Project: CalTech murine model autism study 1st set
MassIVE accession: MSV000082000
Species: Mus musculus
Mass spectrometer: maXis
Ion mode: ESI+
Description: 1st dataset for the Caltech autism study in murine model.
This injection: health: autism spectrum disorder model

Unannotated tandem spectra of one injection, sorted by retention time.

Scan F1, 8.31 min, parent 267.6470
     mass abundance
===================
 184.0701       999
 240.1006       883
 124.9989       367
 198.9697       316
 154.9395       311
  98.9845       283
 112.9877       265
 162.9458       265
 153.1721       214
 167.0462       181
 151.0764       172
 131.0072       167
 112.0100       163
 239.0825       153
 211.1127       149
 224.0995       149
 225.2317       144
 156.8723       139
 174.1440       139
 104.1093       125
 221.0743       125
  84.0791       121
 131.0824       121
 161.9439       121
 258.0432       116
 158.0606       112
 225.8990       112
 241.0336       102

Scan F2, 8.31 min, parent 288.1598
     mass abundance
===================
 184.0728       999
 240.1010       536
 277.1525       531
 241.1013       268
 124.9972       215
 268.1401       190
 112.9895       152
  86.0928       131
 185.0749       106
 162.9512        96
  86.9470        94
 174.9567        94
 181.0240        94
 180.9543        83
 286.1747        83
 142.0461        81
 181.0939        78
 286.3144        78
 187.0242        76
 191.0791        76
 286.1584        73
 154.9486        71
 119.0862        68
 166.0617        68
 136.9366        63
 235.1320        63
 104.1017        61
  95.0844        58

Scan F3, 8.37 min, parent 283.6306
     mass abundance
===================
 136.9292       999
 118.9204       698
 172.9481       260
 146.9365       228
 192.9572       205
  97.9657       173
 228.9754       160
 282.1056       141
 247.2397       137
 154.9410       128
 174.9504       128
 233.0787       123
 171.0475       119
 253.0993       119
 255.0432       119
 147.0826       114
 162.9413       114
 163.0291       114
 166.9978       114
 230.9991       110
 243.8835       105
  87.1008       100
 107.0836       100
 179.0370       100
 198.9408       100
  95.0853        96
 153.0191        96
 251.1016        96

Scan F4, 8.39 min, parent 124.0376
     mass abundance
===================
 124.0376       999
 106.0268        40
  80.0473        36
 116.9693        26
  83.0607        23
  78.0311        19
  79.0174        18
 113.9604        14
  96.0450        11

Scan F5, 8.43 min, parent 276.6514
     mass abundance
===================
 239.2358       999
 275.1413       908
 104.1045       890
 236.9913       854
  95.0885       672
 142.9247       636
 162.8991       636
 240.1049       636
 257.1046       599
 267.7447       563
 186.9134       545
 213.8713       545
 268.1461       545
 252.9580       527
 254.9905       527
 177.9244       509
  83.0847       491
 172.9480       491
 222.0103       491
 237.9759       491
 209.9319       472
 236.9372       472
  81.0688       454
 170.9110       454
 141.0474       436
 116.9894       418
 132.9587       418
 275.1057       418

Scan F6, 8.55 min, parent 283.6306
     mass abundance
===================
 136.9293       999
 154.9424       889
 118.9203       323
 192.9528       318
 210.9708       283
 164.9251       208
 219.9359       208
 138.9333       202
 210.9378       202
 186.9311       185
 216.9221       185
 178.0251       173
 119.0169       162
 121.1011       162
 123.0071       162
 214.0679       162
 218.9471       162
 163.0421       150
 207.0532       150
 112.9889       144
 199.0422       144
 220.0558       144
 197.0459       139
 172.9476       133
 229.9821       127
 115.9764       110
 164.9963       110
 252.1397       110

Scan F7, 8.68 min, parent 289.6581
     mass abundance
===================
 240.0981       999
 184.0741       596
 269.1566       553
  83.0837       339
  86.0951       304
 256.0033       304
 280.1407       270
 237.9862       236
 255.9731       197
 214.9363       193
 209.0553       180
 258.0049       176
  95.0841       171
 193.0417       171
 279.1312       163
 205.0543       141
 211.0794       141
 123.1176       133
 166.0213       129
 180.9104       129
 181.9277       129
 239.9370       129
 265.2584       129
 274.9654       129
 288.1354       129
 149.0154       124
 206.9303       124

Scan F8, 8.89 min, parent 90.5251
     mass abundance
===================
  87.0034       999
  88.0026       189
  80.9954       119
  77.9979       112

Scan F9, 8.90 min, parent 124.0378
     mass abundance
===================
 124.0378       999
  80.0507        28
 119.9568        16
 109.9431        13
  83.0607        13
 115.9379         8

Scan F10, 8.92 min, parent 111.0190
     mass abundance
===================
  87.0033       999
  88.0017       515
  97.0094       504
 100.0110       491
 109.0180       341
  77.9980       287
  78.9999       261
  99.0140       197
  96.0098       194
 100.0354       194
  97.9997       160
  89.0117       144
 101.0241       127
  91.0212       120
  90.0047       110
  91.0100       107
 101.0130       107
 107.0229       107
 105.9928       104
  83.9946       100
  92.9019        97
  79.9953        87
  84.9941        87
 103.9489        60

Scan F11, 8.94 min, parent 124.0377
     mass abundance
===================
 124.0388       999
  80.0487        39
  84.0401        24
 116.9723        22
  95.9547        21
 115.9615        21

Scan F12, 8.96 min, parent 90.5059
     mass abundance
===================
  87.0033       999
  88.0039       704
  82.9956       181
  77.9985       160
  78.9983       150
  83.9952        51

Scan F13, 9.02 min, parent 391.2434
     mass abundance
===================
 391.2420       999
 184.0733       750
 282.2048       228
 371.2621       207
 246.1825       159
 225.0457       129
 223.0592       106
 380.2722       106
 389.1768        94
 380.7667        90
 371.7536        85
  78.0460        81
 208.0384        81
 362.7621        76
 132.0153        71
 172.9492        71
 191.1427        71
 208.1716        71
 224.0647        71
 206.0923        69
 221.2242        69
 264.2648        69
 371.7089        69
 119.9585        64
 222.0111        64
 240.0948        64
 368.6708        64
 370.9857        64

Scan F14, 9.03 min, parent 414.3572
     mass abundance
===================
 414.3555       999
  85.0253        97
 371.2642        79
 184.0720        75
 355.2881        69
  86.0307        50
 380.2687        47
 392.7820        44
 124.9968        43
 362.2633        39
 412.0963        38
 412.2685        38
 264.2670        35
 371.1617        34
 373.7696        34
 248.9202        33
 173.0923        32
 123.0773        31
 195.0496        31
 371.7673        31
 151.1936        30
 261.1643        30
 111.0727        29
  95.0806        28
 269.8468        28
 382.2629        28
 412.7819        26
 124.0323        25

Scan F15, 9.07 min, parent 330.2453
     mass abundance
===================
 330.2452       999
 240.0973       529
 226.2539       391
 284.2342       273
 323.2239       170
 184.0712       124
  83.0833       121
 313.2155       120
 291.1481        97
 299.1573        97
 181.0284        82
 241.1038        79
 237.9950        74
 291.1753        72
 169.0118        65
 231.9222        64
 217.1584        61
 274.9851        61
 285.2415        61
 314.2256        61
 241.0470        59
 314.0298        59
 269.0097        57
 241.1986        56
 274.0807        56
 281.8652        56
  81.0701        54
 151.0124        54

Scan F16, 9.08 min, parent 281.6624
     mass abundance
===================
 184.0726       999
 240.0972       788
 181.0250       334
 174.9030       282
 125.0017       273
 118.9175       224
 241.1018       207
 162.9474       202
 136.9366       150
 142.8842       145
 159.8924       141
 166.0684       141
 139.0302       123
 162.9193       123
 254.9808       123
 236.9751       119
 210.8835       114
 112.9901       110
 130.9998       106
 259.8931        97
 125.0938        92
 140.9207        92

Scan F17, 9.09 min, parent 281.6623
     mass abundance
===================
 184.0724       999
 240.0940       806
 124.9960       425
 174.8951       281
 108.8457       221
 205.8952       221
 259.8876       215
 169.0455       204
 133.0986       182
 215.9407       182
 247.2385       182
 200.8667       171
 171.1432       166
 192.9158       155
 231.9013       155
 280.1418       149
 150.0282       144
 215.9243       144
 233.9263       144
 135.9193       138
 154.9361       138
 129.0588       132
 195.1216       127
 241.9692       127
 156.8891       121
 254.8966       121
  82.0529       116
 180.9579       116

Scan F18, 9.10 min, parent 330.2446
     mass abundance
===================
 330.2471       999
 226.2528       519
 240.0987       432
 313.2082       166
 284.2417       160
 235.1701       145
 166.1693       130
 184.0722       124
 323.2320       124
 187.0390       121
 134.9762       115
 180.9556       115
 232.9030       112
 167.0638       106
 282.8054       106
 313.8873       103
 327.1383       103
 143.9899        97
 155.0378        91
  83.0718        85
 179.9197        85
 228.9817        78
 321.8093        78
 134.9987        75
  81.0670        72
  86.0976        72
 115.0518        72
 118.9160        72

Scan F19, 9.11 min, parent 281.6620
     mass abundance
===================
 184.0761       999
 240.1014       595
 192.9034       449
 154.9373       426
 210.9185       415
 274.8093       393
 215.9016       359
 241.0992       359
 121.1038       337
 124.9676       337
 124.9997       337
 215.0251       314
 174.8963       303
 215.9317       303
 180.9464       292
 185.0960       292
 212.8874       292
 115.1116       269
 162.9448       269
 209.1865       269
 263.0977       269
 210.0915       258
 217.8699       258
 236.8770       258
 241.8803       236
 256.9859       236
 191.1797       224
 254.0295       213

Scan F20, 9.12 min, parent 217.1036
     mass abundance
===================
 217.1026       999
 133.9281       319
 199.1281       119
 132.9595        82
 177.0106        82
 192.9008        70
  75.0418        53

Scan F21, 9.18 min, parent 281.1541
     mass abundance
===================
 149.0245       999
 154.9410       959
 136.9325       644
 118.9214       539
 192.9118       486
 257.2394       486
 228.9794       460
 235.9229       447
 166.9351       434
 179.1640       434
 150.0206       394
 272.8669       394
 244.8399       381
 180.9514       368
 129.1236       355
 162.9416       355
 202.0523       355
 231.8973       355
 235.9964       355
 233.9367       342
 183.0880       329
 229.0388       289
 247.2384       289
 270.1407       289
 174.8981       263
 223.1957       263
 124.9987       250
 180.8941       250

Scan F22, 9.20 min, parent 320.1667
     mass abundance
===================
 282.1584       999
 299.6709       948
 291.1728       905
 184.0702       606
 125.0017       589
 210.9710       555
 135.9225       495
 104.1040       461
 304.2136       444
 241.0981       435
 112.9917       410
 118.9206       359
 300.1807       341
 174.9454       316
 292.9988       290
 314.0274       282
 291.1483       273
 171.1176       265
 176.0522       265
 260.0106       265
 272.9977       256
 281.8290       239
 116.9997       230
 140.9233       230
 123.1108       222
 311.6633       222
 231.9245       213
 246.9489       213

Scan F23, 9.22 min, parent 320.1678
     mass abundance
===================
 184.0714       999
 299.6728       728
 291.1688       715
 136.9309       370
 192.9554       333
 282.1646       308
 300.1749       296
 198.9671       290
 293.2593       265
 314.0608       265
 263.1551       259
 309.1612       259
 236.9821       240
 314.0332       240
 180.9512       234
 310.1634       234
 318.3159       234
 305.1754       228
 240.0960       210
 275.1932       204
  99.1178       197
 104.1045       197
  86.0852       191
 197.2273       185
 242.0577       179
  85.0991       173
 280.0719       166
 316.0145       166

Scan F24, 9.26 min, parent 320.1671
     mass abundance
===================
 299.6757       999
 291.1677       830
 240.0951       645
  83.0480       569
 154.1663       507
 282.1669       507
 104.1070       492
 123.0752       492
 112.9901       446
 124.9992       430
 184.0734       400
 278.0107       384
 273.1578       369
 291.7494       369
 214.9374       354
 249.0820       354
 290.1522       354
 157.8835       338
 269.0031       338
 274.9621       338
 290.8296       338
 154.9973       323
 200.0453       323
 180.9554       307
 310.9613       307
 105.0742       292
 162.9480       292
 236.9259       277

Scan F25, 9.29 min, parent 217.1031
     mass abundance
===================
 217.1038       999
 135.9248       136
 133.9270       122
 179.0082       116
 156.8855        93
 151.9692        86
 136.9242        83
 193.9622        83
 192.9695        76
 149.0177        73
 153.9372        73
 134.9302        69
 174.9575        69
 209.9835        66
 150.9679        60
 133.9520        53

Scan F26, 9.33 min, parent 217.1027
     mass abundance
===================
 217.1033       999
 196.1129       170
 155.0536       118
 164.9832        98
 141.0285        76
 170.9925        72
 152.9720        70
 210.0945        63
 151.9316        61
 205.1073        61
 188.1192        57
 146.0569        55
 169.0159        55
 191.9932        55
 142.9837        52
 174.9543        50
 170.9700        48
 192.9818        48
 184.9792        44
 133.1011        41
 112.9864        39
 131.0003        39
 128.9524        37
 133.9204        37
 198.0066        35
 149.0092        33
 163.9835        26

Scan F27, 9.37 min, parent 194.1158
     mass abundance
===================
 194.1140       999
 120.0778       277
 135.0479       213
 136.0464       191
 171.0031       159
 171.9522       150
 177.9421       145
  92.9678       136
 116.9621       136
 177.1078       136
 169.9933       127
 149.1314       104
 163.0421       104
 178.0907       104
  89.0564        95
 135.0028        82
 133.9290        64

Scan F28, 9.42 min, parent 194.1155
     mass abundance
===================
 194.1141       999
 135.0362       183
  89.0596       126
 151.9830       126
 150.9224       107
 164.9795       107
  82.9429        99
 127.9964        99
 136.0885        76
 119.0831        72
 170.9752        72
 172.9787        61

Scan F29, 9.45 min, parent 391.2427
     mass abundance
===================
 391.2421       999
 184.0724       860
 371.7650       128
 372.2643        87
 362.2553        86
 372.7295        77
 228.1541        56
 332.1564        50
 368.4171        50
 214.1145        48
 359.7017        46
 371.2699        46
 260.1669        43
 296.3318        43
 231.1634        42
 243.0682        40
 206.0043        38
 293.9016        38
 339.7408        38
 121.0979        36
 360.7168        36
 173.0018        35
 304.8133        35
 389.2971        35

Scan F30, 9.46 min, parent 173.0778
     mass abundance
===================
 173.0758       999
  90.9472       143
 154.9580       112
 155.9726       104
 131.9281       100
 100.9900        85
 133.9264        77
 148.9992        69
 131.9524        66
 135.0766        66

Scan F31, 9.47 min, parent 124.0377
     mass abundance
===================
 124.0383       999
  80.0505        58
  78.0344        23
 117.9748        18
  91.0275        16
 113.9633        14
 107.0582        11

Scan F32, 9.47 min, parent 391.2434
     mass abundance
===================
 391.2448       999
 184.0719       875
 371.2651        96
 198.1504        86
 228.1627        74
 185.0805        64
 371.7665        63
 341.3057        61
 230.1197        44
 180.1376        39
  85.0993        37
 254.1778        37
 363.2643        37
 214.1341        36

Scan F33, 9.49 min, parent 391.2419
     mass abundance
===================
 184.0727       999
 391.2413       778
 371.2674       191
 180.1377       109
 371.7659       104
 382.7256       104
 362.2541       100
 124.9970        98
 172.0258        76
 274.1105        76
 179.0122        74
 268.2209        67
 284.8543        67
 236.1676        65
 372.2183        65
 198.1518        63
 231.0549        63
 389.1783        63
 324.8318        61
 371.4087        61
 229.1567        59
 268.2690        59
 290.9174        59
  86.0966        56
 264.8241        56
 361.7281        56
 185.0756        54
 240.0223        54

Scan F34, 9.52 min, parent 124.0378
     mass abundance
===================
 124.0383       999
 116.9706        21
  87.9446        15
  78.0343        14
 120.9722        13

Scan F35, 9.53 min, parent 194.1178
     mass abundance
===================
 194.1184       999
 135.0391       160
 175.1239       153
 135.0900       142
 137.0572       138
 143.0844       138
 166.0990       112
 177.0798       112
 185.0204       112
 153.9750        93
 125.9616        89
 179.9879        82
 187.9812        82
 178.9726        78
 136.0844        67
 188.0205        63

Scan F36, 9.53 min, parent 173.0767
     mass abundance
===================
 173.0762       999
 155.9752       137
  90.9450       133
 163.9728       129
 167.9652       129
 130.9892       124
 159.9599       124
 138.0325       120
 131.0766       108
 151.9383        87
 131.9273        79
 132.8917        75
  88.0114        62
 128.1007        58
 149.9695        58
 126.9450        54

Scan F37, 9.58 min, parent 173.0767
     mass abundance
===================
 173.0783       999
 153.9684       153
 130.0599       116
 148.9752       112
 149.9610       102
 133.9285        85
 154.9655        61

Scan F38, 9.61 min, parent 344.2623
     mass abundance
===================
 344.2643       999
 240.2651       285
 298.2569       188
 327.2257       146
 273.8466       102
 257.9903        80
 114.0419        78
 221.2137        76
 311.1919        76
 156.0944        73
 302.9633        71
  82.0706        66
 168.8677        66
 230.9405        66
 163.0725        61
 199.1496        61
 222.8630        61
 229.0826        61
 284.2887        61
 247.0821        56
 232.9563        54
 255.0533        54
 264.2618        54
 242.2742        49
 120.0103        46
 274.9459        46
 326.8705        46
 166.0673        44

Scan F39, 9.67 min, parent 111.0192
     mass abundance
===================
  87.0038       999
  88.0028       685
  97.0076       231
  99.0121       231
  88.9995       216
  98.0048       212
 100.0102       166
 107.0167       166
  78.9999       144
 111.0163       129
  91.0047       117
 109.0160       114
  82.0555       110
  93.9969        98
  89.9996        76

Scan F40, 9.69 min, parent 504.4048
     mass abundance
===================
 504.4095       999
 184.0729       136
 276.0461        57
 446.2272        57
 397.1673        56
 234.1661        53
  85.0261        49
 111.1164        49
 431.9564        41
  93.0644        39
 297.0630        39
 486.4262        39
 137.1264        38
 225.1200        38
 236.8270        37
 438.1965        37
 184.8905        36
 372.2551        36
 457.7147        36
 151.0025        35
 162.0744        35
 144.1044        33
 462.2630        33
 156.1071        32
 388.0060        32
 473.0833        32
 202.9508        31
 457.2125        31

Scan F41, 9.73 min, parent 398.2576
     mass abundance
===================
 398.2595       999
 209.1172       172
 343.1953       116
 181.1082        48
 367.1935        40
 172.1012        38
 379.2832        37
 255.1431        35
 287.2393        34
 131.0062        32
 161.1362        32
 342.7027        30
 161.0940        29
 117.0680        27
 149.0065        27
 265.1510        27
 389.7505        27
 343.1564        24
 344.2009        24
 183.0374        23
 269.2248        22
 309.1609        22
 323.0762        22
 341.2725        22
 157.0696        22
 163.1515        22
 181.0093        22
 270.2352        22

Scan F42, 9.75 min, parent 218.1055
     mass abundance
===================
 131.0004       999
 197.1142       313
 218.1052       196
 206.1256       163
 142.0336       159
 139.0382       149
 171.9445       145
 105.0668       140
 116.9621       140
 187.1516       140
 107.0769       131
 103.0246       126
 109.1004       126
 203.1763       121
 204.0024       121
  98.9747       117
 116.0610       107
 153.0204       107
 167.9881       107
 182.9777       107
 177.0033       103
  81.0678        93
 140.9782        93
 164.9712        89
 125.9953        84
 199.9865        84
 195.0265        79
 185.0077        75

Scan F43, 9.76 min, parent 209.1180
     mass abundance
===================
 209.1165       999
 131.0001       297
 149.0095       195
 167.0179       169
 172.0983        95
 116.0520        92
 181.9705        90
 171.0002        82
  81.0700        79
  89.0612        77
  97.0635        77
 112.9914        77
 168.9807        77
 175.1134        72
 132.9914        69
 184.1106        69
 199.0378        67
 121.1034        61
 185.0995        61
 147.1185        56
 150.0711        56
 173.1302        54
  79.0517        44
 203.1832        41

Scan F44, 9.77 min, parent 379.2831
     mass abundance
===================
 379.2882       999
 377.2653       620
 203.1806       368
 361.2761       365
 269.2226       350
 287.2334       346
 270.2331       200
 119.0843       193
 184.0688       171
 145.0979       157
 123.1148       146
 159.1124       146
 305.2497       146
  93.0700       142
 131.0781       142
  85.0661       135
 193.0059       124
 107.0834       117
 153.9944       117
 269.2502       117
 101.0738       113
 133.0603       113
 151.1464       113
 245.2187       113
 324.8918       113
 150.0269       109
 136.0612       106
 177.1620       106

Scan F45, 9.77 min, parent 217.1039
     mass abundance
===================
 217.1051       999
 130.9999       208
 206.1161       113
 197.1136       100
 147.1130        92
 173.9698        89
 116.1057        86
 135.9280        86
 163.0024        86
  91.0512        84
 142.9810        81
  82.9817        78
 115.9655        78
 112.9917        73
 177.9892        73
 199.1111        70
  83.0835        67
 177.0552        67
 148.9772        65
 160.0765        62
 149.0118        59
 153.9359        59
 191.9939        54
 140.9659        51
 209.0652        49
 159.1164        38

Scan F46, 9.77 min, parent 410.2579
     mass abundance
===================
 410.2581       999
 371.2657       330
 184.0725       326
 362.2656       222
 221.1217       205
 149.0082       175
 179.1503       168
 131.0022       158
 243.1233       135
 201.1289       124
 319.1944       118
 157.0126       114
 247.9864       114
 367.1893       111
 251.2044       108
 311.2316       108
 248.1427       104
 388.1550       101
 348.7305        98
 109.0998        94
 229.0001        94
 257.0175        91
 393.7775        91
 305.6917        87
 313.0641        87
 151.0142        81
 183.0121        81
 215.0189        81

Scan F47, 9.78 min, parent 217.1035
     mass abundance
===================
 217.1018       999
 176.9990       122
 164.9922       116
 119.0848       110
 149.0137       104
  98.9743        95
 136.1119        83
 197.1179        83
 175.9123        78
 192.1193        78
 128.9831        72
 131.0013        69
 174.8993        66
 176.0565        66
 209.0157        57
 168.9769        54
 176.9517        54
 192.9726        51
 133.9278        39

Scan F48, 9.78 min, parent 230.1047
     mass abundance
===================
 209.1176       999
 130.9994       247
 172.0990       183
 218.1235       118
 181.1037       104
  91.0530       100
 161.8686        81
 230.1014        70
 139.0598        68
 199.1470        68
 122.0512        63
 193.8605        61
 182.0448        59
 135.9665        57
 163.0914        57
 204.0792        57
 210.0917        57
 136.1221        54
 185.1272        54
 220.1176        54
 133.0116        52
 143.9079        50
 149.0084        50
 214.0603        50
 205.9803        48
 142.9969        47
 206.9198        47
 159.9990        45

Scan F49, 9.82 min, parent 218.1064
     mass abundance
===================
 164.9843       999
 140.9825       563
 175.1463       553
 124.1243       457
 166.9860       425
 191.0089       425
 195.0694       425
 119.0813       393
 156.9942       393
 201.0187       383
  97.1017       362
 205.1924       362
 207.0112       351
 133.0974       340
 134.9729       340
 205.0235       340
 108.0729       329
 143.0044       329
 134.9890       319
 147.1071       319
 182.9985       319
 200.1116       319
 208.0216       319
 163.9865       308
  81.0689       298
 188.0018       298
  79.0509       287
 150.9758       287

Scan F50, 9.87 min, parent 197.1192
     mass abundance
===================
 130.9992       999
 197.1203       562
 149.0126       243
  95.0826       185
  81.0684        92
 163.1466        86
 123.1156        83
 167.0213        83
  96.0882        69
 137.1354        68
 195.0856        63
  99.0764        62
 135.0009        62
 109.0988        59
 151.1425        59
 161.1296        46
 158.9957        45
 151.0954        42
 149.1405        40

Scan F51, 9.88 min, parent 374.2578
     mass abundance
===================
 374.2582       999
 337.2043       287
 263.2328       145
 319.1964       118
 130.9984       111
 338.2041        53
 197.1257        50
 245.2266        45
 195.1163        45
 337.2723        33
 123.1166        25
 264.2411        25
 184.0703        22
 149.1305        20
 321.2025        20
 356.2155        20
 112.0252        18
 206.0364        18
 211.1628        18
  81.0671        17
 155.1392        17
 372.1927        16
 160.9863        16
 167.0241        16
 331.8463        16
 122.1015        15
 156.1521        15
 197.1953        15
